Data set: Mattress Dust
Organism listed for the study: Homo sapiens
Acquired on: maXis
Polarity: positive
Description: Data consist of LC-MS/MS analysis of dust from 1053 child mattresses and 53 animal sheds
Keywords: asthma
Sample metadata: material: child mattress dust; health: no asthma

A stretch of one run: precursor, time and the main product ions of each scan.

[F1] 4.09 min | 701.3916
701.3958:999

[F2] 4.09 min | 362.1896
177.1108:159 233.0638:179 245.0661:172 263.0749:138 359.6849:351 360.1848:151 362.1909:999

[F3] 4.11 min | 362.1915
133.0854:193 221.1397:154 227.0627:194 233.0699:242 245.0699:191 359.6926:357 362.1913:999

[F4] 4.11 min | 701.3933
701.3932:999 701.5834:11

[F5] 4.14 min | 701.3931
701.3927:999

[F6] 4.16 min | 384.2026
381.6864:112 384.2031:999

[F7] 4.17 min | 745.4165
745.4172:999

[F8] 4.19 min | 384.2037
133.0838:141 207.0515:122 233.0709:127 382.2065:115 384.2000:999

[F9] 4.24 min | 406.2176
133.0844:119 177.1125:141 245.0729:73 403.7041:135 406.2168:999

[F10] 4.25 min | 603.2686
209.0489:65 227.0576:524 245.0698:685 246.0735:60 263.0810:538 264.0822:67 415.1640:999 416.1663:338 417.1635:48 419.1484:40 433.1738:78

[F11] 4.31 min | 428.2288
133.0862:99 144.0773:68 177.1094:73 426.2260:103 428.2267:999

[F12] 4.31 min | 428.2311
133.0864:60 144.0750:63 233.0667:57 425.7252:58 428.2310:999
